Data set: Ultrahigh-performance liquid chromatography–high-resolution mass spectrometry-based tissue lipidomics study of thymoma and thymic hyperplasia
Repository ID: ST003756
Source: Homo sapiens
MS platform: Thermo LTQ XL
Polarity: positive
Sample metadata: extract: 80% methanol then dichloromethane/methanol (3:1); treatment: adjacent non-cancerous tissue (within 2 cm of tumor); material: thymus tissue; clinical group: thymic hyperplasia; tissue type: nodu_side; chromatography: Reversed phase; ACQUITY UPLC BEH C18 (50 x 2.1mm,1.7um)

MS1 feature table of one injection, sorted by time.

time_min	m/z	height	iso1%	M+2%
10.26	812.455	2.0e4	106	-
10.26	812.368	1.4e4	-	-
10.26	812.892	1.4e4	-	-
10.26	812.331	1.3e4	-	-
10.26	429.180	1.3e4	-	-
10.26	605.496	1.3e4	-	-
10.26	606.516	1.2e4	-	-
10.28	812.724	4.0e4	58	-
10.28	812.849	1.4e4	-	-
10.28	766.535	1.2e4	-	-
10.28	860.519	1.2e4	59	-
10.29	745.619	7.9e4	-	-
10.29	812.542	6.2e4	-	-
10.29	603.506	1.9e4	-	-
10.29	744.495	1.3e4	-	-
10.29	774.568	1.2e4	-	-
10.31	812.660	1.2e5	-	-
10.31	747.562	6.7e4	-	-
10.31	744.524	3.9e4	46	-
10.31	813.570	2.7e4	-	-
10.31	603.513	2.2e4	39	67
10.31	790.525	2.1e4	-	-
10.31	790.602	2.0e4	-	-
10.31	814.663	1.5e4	-	-
10.31	816.639	1.2e4	-	-
10.32	812.507	3.2e4	-	-
10.32	198.722	1.5e4	-	-
10.32	791.586	1.5e4	-	-
10.32	812.320	1.5e4	68	-
10.32	744.624	1.3e4	-	-
10.32	812.919	1.2e4	-	-
10.32	877.545	1.2e4	67	-
10.34	744.601	1.9e4	68	-
10.34	839.654	1.5e4	-	-
10.35	835.613	2.6e4	-	-
10.35	744.515	1.2e4	-	-
10.37	782.568	2.7e4	50	-
10.37	826.619	1.6e4	-	-
10.37	866.588	1.3e4	-	-
10.38	797.650	3.5e4	50	-
10.40	850.628	1.5e4	-	-
10.40	802.634	1.3e4	-	-
10.41	720.635	1.4e4	-	-
10.43	721.619	1.7e4	-	-
10.44	816.572	9.9e4	42	-
10.44	825.616	6.2e4	-	-
10.44	746.642	5.7e4	51	-
10.46	814.557	3.6e4	-	-
10.46	796.584	1.8e4	-	-
10.46	771.635	1.4e4	-	-
10.46	746.495	1.3e4	-	-
10.46	603.497	1.2e4	-	-
10.47	186.654	1.7e4	-	-
10.49	720.571	3.7e4	37	-
10.49	746.671	3.2e4	38	-
10.49	746.541	3.2e4	50	-
10.49	196.842	2.1e4	-	-
10.49	746.509	2.1e4	50	-
10.49	720.553	1.5e4	-	-
10.49	720.525	1.4e4	41	-
10.49	720.653	1.2e4	-	-
10.51	720.616	3.5e4	-	-
10.52	747.578	4.7e4	-	-
10.52	747.646	3.1e4	15	-
10.52	813.585	2.0e4	26	-
10.52	813.662	1.2e4	-	-
10.54	768.584	1.8e4	-	-
10.55	746.661	2.6e4	-	-
10.55	746.529	2.5e4	40	-
10.55	842.588	1.6e4	-	-
10.55	747.677	1.4e4	-	-
10.55	720.533	1.2e4	56	-
10.58	746.632	8.7e4	46	-
10.58	746.649	3.8e4	58	12
10.58	746.701	1.5e4	-	-
10.58	812.546	1.4e4	-	-
10.58	746.502	1.4e4	45	-
10.58	746.472	1.3e4	-	-
10.60	662.570	4.9e4	44	-
10.60	747.588	4.7e4	-	-
10.60	829.675	3.0e4	39	-
10.60	796.655	2.7e4	-	-
10.60	797.600	1.9e4	-	-
10.61	746.563	4.3e4	-	-
10.65	824.638	3.5e4	-	-
10.65	196.838	1.8e4	-	-
10.65	812.651	1.4e4	40	-
10.66	781.591	1.6e4	25	-
10.69	660.555	8.0e4	35	-
10.69	635.618	5.3e4	39	-
10.69	746.541	1.9e4	34	-
10.71	502.291	1.2e5	18	-
10.71	770.602	4.0e4	-	-
10.71	480.307	1.5e4	-	-
10.72	121.122	1.3e5	-	-
10.72	810.598	1.0e5	-	-
10.72	780.589	3.7e4	-	-
10.72	612.554	2.4e4	-	-
10.72	196.831	1.5e4	-	-
10.74	688.586	4.9e4	41	10
